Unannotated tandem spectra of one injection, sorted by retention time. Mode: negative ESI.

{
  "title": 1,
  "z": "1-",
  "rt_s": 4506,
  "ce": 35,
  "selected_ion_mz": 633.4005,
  "mz_array": [425.428, 437.454, 456.444, 457.470, 458.462, 462.474, 465.485, 481.766, 497.568, 515.604, 527.360, 553.809, 557.571, 558.465, 574.634, 588.133, 615.428, 616.449],
  "intensity_array": [199, 568, 82, 999, 735, 68, 89, 92, 71, 105, 126, 88, 128, 80, 147, 69, 814, 456]
}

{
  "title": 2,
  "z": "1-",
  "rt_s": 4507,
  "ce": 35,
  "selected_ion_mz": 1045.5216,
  "mz_array": [599.697, 631.086, 645.087, 654.200, 783.742, 855.547, 865.401, 896.141, 912.953, 926.664, 939.754, 983.214, 1000.625, 1001.438, 1015.452, 1026.054, 1027.018, 1027.829],
  "intensity_array": [225, 610, 350, 270, 521, 209, 213, 999, 580, 355, 418, 986, 700, 570, 554, 276, 604, 500]
}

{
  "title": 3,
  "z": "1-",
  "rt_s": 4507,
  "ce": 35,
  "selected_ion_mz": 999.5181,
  "mz_array": [479.528, 499.330, 567.477, 613.417, 639.364, 657.537, 675.421, 682.697, 775.450, 819.544, 837.514, 895.551, 937.684, 954.625, 955.670, 969.319, 980.378, 981.517],
  "intensity_array": [155, 145, 794, 85, 481, 544, 49, 44, 196, 59, 307, 68, 436, 75, 108, 52, 56, 999]
}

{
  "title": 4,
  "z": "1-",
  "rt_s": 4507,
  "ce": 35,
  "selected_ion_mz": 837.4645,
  "mz_array": [437.474, 457.427, 458.512, 559.458, 615.485, 616.448, 733.510, 734.458, 777.500, 778.566, 795.454, 796.608],
  "intensity_array": [27, 69, 29, 68, 119, 36, 376, 79, 332, 129, 999, 435]
}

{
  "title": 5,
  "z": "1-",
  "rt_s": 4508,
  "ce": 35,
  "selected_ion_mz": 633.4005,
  "mz_array": [409.444, 437.388, 455.361, 457.423, 458.494, 469.287, 482.485, 497.482, 498.527, 511.435, 555.325, 557.310, 573.323, 574.511, 590.514, 598.072, 615.484, 616.403],
  "intensity_array": [82, 553, 229, 999, 462, 69, 80, 226, 109, 77, 89, 142, 92, 164, 78, 159, 927, 411]
}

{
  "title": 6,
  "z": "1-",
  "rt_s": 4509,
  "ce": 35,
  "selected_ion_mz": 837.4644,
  "mz_array": [437.425, 457.490, 458.453, 553.514, 559.295, 560.570, 615.462, 616.435, 733.476, 734.539, 751.667, 777.550, 778.565, 795.506, 796.572],
  "intensity_array": [42, 70, 25, 24, 70, 35, 110, 57, 375, 86, 22, 281, 135, 999, 353]
}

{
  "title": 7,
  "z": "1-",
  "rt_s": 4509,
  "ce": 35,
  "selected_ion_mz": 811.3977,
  "mz_array": [572.290, 629.964, 667.471, 694.102, 749.484, 753.946, 765.170, 766.248, 766.938, 767.570, 768.520, 774.211, 779.746, 780.634, 781.547, 792.560, 793.495, 801.927],
  "intensity_array": [208, 231, 222, 227, 248, 345, 999, 519, 658, 581, 332, 421, 335, 460, 299, 419, 560, 204]
}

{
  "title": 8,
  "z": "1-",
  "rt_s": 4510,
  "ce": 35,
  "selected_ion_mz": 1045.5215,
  "mz_array": [328.228, 425.094, 569.543, 609.718, 667.461, 680.681, 724.221, 748.628, 838.351, 840.645, 846.353, 891.660, 954.448, 1000.892, 1001.962, 1016.713, 1019.668, 1028.529],
  "intensity_array": [214, 675, 271, 301, 289, 181, 189, 520, 999, 838, 185, 204, 500, 373, 585, 733, 436, 634]
}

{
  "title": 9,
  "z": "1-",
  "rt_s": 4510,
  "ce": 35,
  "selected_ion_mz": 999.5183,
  "mz_array": [480.507, 500.550, 567.436, 568.431, 639.410, 640.395, 657.626, 658.570, 676.746, 837.643, 838.596, 937.715, 938.692, 955.474, 956.781, 964.671, 981.682, 982.635],
  "intensity_array": [180, 128, 999, 602, 454, 168, 144, 189, 136, 156, 195, 150, 135, 181, 270, 118, 732, 774]
}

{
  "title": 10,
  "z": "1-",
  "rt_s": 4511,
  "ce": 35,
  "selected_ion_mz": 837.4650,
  "mz_array": [457.393, 458.315, 553.415, 559.339, 560.540, 615.463, 616.601, 733.439, 734.543, 751.617, 777.445, 778.572, 794.716, 795.514, 796.544, 820.526],
  "intensity_array": [100, 40, 28, 84, 24, 153, 40, 424, 91, 26, 400, 165, 110, 999, 518, 35]
}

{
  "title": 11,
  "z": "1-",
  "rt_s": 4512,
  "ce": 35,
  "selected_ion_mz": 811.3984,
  "mz_array": [371.361, 438.311, 585.178, 661.517, 693.586, 705.487, 710.624, 750.530, 764.346, 766.672, 767.489, 768.688, 775.124, 789.102, 792.731, 793.479, 796.245, 801.758],
  "intensity_array": [350, 433, 269, 247, 642, 988, 599, 458, 667, 346, 798, 348, 720, 276, 810, 999, 333, 844]
}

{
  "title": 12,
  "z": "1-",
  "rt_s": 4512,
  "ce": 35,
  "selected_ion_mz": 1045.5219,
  "mz_array": [447.387, 468.739, 631.348, 785.532, 804.190, 812.652, 815.588, 827.569, 828.562, 914.885, 946.655, 983.999, 984.719, 1001.623, 1002.626, 1024.266, 1027.801, 1028.549],
  "intensity_array": [291, 540, 610, 493, 479, 255, 225, 755, 519, 492, 539, 853, 405, 999, 544, 690, 734, 662]
}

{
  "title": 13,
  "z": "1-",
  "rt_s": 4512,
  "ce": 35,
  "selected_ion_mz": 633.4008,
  "mz_array": [437.456, 438.505, 442.522, 458.444, 459.469, 468.507, 499.448, 500.378, 512.334, 557.910, 558.617, 574.763, 591.370, 599.580, 604.350, 607.166, 616.421, 617.421],
  "intensity_array": [308, 461, 144, 963, 139, 141, 115, 126, 99, 164, 131, 109, 103, 122, 115, 105, 999, 542]
}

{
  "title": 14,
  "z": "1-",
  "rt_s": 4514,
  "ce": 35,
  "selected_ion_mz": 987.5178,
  "mz_array": [740.365, 771.460, 773.926, 786.520, 813.616, 838.560, 847.481, 858.489, 882.774, 907.147, 913.713, 923.150, 930.707, 942.669, 943.553, 965.150, 969.443, 970.071],
  "intensity_array": [200, 200, 472, 200, 217, 255, 182, 435, 165, 277, 468, 271, 473, 859, 515, 468, 999, 203]
}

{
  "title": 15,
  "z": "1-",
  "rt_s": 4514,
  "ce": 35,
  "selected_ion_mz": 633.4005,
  "mz_array": [343.368, 426.509, 438.527, 439.540, 457.707, 458.503, 459.471, 464.399, 528.337, 537.824, 572.741, 574.570, 589.156, 591.511, 605.432, 616.386, 617.518, 618.212],
  "intensity_array": [106, 131, 312, 127, 351, 682, 170, 122, 255, 173, 161, 146, 205, 149, 109, 999, 604, 136]
}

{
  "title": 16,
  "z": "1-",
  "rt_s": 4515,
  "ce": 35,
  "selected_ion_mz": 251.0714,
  "mz_array": [84.934, 96.940, 125.029, 144.099, 164.913, 179.221, 193.092, 197.129, 206.107, 207.190, 208.145, 209.027, 214.970, 221.026, 222.084, 223.176, 224.126, 233.145],
  "intensity_array": [29, 27, 29, 50, 75, 24, 78, 58, 102, 999, 161, 158, 55, 120, 105, 438, 22, 193]
}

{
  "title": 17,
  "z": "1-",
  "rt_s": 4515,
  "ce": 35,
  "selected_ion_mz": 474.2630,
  "mz_array": [196.008, 277.240],
  "intensity_array": [23, 999]
}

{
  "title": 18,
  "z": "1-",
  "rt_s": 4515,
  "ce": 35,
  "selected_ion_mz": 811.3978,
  "mz_array": [359.410, 361.185, 480.433, 531.675, 541.277, 668.625, 680.372, 708.605, 750.572, 751.605, 759.214, 765.808, 766.558, 767.648, 780.780, 781.818, 792.654, 793.432],
  "intensity_array": [178, 218, 131, 171, 137, 311, 133, 244, 151, 171, 483, 326, 269, 999, 231, 337, 851, 445]
}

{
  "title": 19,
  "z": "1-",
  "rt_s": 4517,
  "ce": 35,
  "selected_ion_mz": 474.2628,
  "mz_array": [277.243],
  "intensity_array": [999]
}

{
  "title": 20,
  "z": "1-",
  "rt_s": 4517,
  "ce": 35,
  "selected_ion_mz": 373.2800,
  "mz_array": [310.329, 328.368, 342.331, 343.311],
  "intensity_array": [81, 57, 999, 312]
}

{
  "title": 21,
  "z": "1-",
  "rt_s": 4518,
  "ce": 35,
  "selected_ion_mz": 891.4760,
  "mz_array": [293.368, 563.366, 583.470, 623.469, 651.535, 653.396, 665.060, 741.541, 759.568, 791.541, 826.526, 830.656, 831.625, 846.532, 847.629, 849.664, 872.661, 873.304],
  "intensity_array": [74, 127, 253, 114, 143, 95, 58, 999, 117, 814, 150, 130, 88, 95, 67, 115, 60, 73]
}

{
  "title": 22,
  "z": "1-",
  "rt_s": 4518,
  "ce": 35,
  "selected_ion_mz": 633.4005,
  "mz_array": [438.517, 439.411, 443.734, 457.406, 458.393, 459.315, 473.370, 487.518, 493.983, 499.516, 500.756, 516.330, 575.757, 590.578, 604.596, 605.572, 616.475, 617.370],
  "intensity_array": [142, 136, 166, 113, 631, 125, 162, 155, 215, 135, 231, 252, 164, 126, 236, 269, 999, 913]
}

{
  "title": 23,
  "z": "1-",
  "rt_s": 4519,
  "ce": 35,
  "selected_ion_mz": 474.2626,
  "mz_array": [196.049, 277.258],
  "intensity_array": [22, 999]
}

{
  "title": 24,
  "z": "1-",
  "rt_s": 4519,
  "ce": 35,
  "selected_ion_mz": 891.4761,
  "mz_array": [457.522, 563.562, 583.433, 651.832, 653.727, 697.559, 723.311, 741.511, 765.637, 767.515, 791.577, 826.772, 830.581, 831.684, 846.538, 849.461, 859.726, 860.730],
  "intensity_array": [115, 74, 393, 43, 64, 41, 48, 999, 68, 54, 899, 52, 242, 51, 114, 43, 77, 43]
}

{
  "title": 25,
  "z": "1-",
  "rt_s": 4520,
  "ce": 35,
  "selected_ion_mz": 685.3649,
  "mz_array": [397.228, 415.286, 639.319],
  "intensity_array": [115, 25, 999]
}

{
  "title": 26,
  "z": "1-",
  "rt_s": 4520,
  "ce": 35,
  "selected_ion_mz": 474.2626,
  "mz_array": [277.283, 278.260],
  "intensity_array": [999, 280]
}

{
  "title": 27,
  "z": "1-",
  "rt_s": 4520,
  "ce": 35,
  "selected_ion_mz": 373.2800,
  "mz_array": [285.329, 342.370, 343.344, 355.290],
  "intensity_array": [26, 999, 408, 20]
}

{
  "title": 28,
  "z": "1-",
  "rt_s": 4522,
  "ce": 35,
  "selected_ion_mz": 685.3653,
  "mz_array": [397.229, 415.214, 639.244],
  "intensity_array": [107, 27, 999]
}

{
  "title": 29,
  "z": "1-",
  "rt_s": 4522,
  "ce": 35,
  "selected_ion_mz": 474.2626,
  "mz_array": [196.023, 277.284, 278.274],
  "intensity_array": [22, 999, 232]
}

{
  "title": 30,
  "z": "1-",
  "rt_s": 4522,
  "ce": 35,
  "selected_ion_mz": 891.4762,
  "mz_array": [457.517, 535.480, 551.308, 563.506, 581.615, 583.480, 651.486, 741.551, 759.625, 765.585, 791.514, 826.364, 830.407, 831.345, 844.391, 846.750, 849.409, 869.712],
  "intensity_array": [88, 67, 55, 82, 55, 307, 58, 910, 79, 62, 999, 81, 144, 75, 58, 87, 54, 63]
}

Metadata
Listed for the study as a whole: food metagenome, blank sample
Instrument: LTQ-FT (Thermo Fisher Scientific)
Sample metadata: organism: food metagenome; food: Natto
Title: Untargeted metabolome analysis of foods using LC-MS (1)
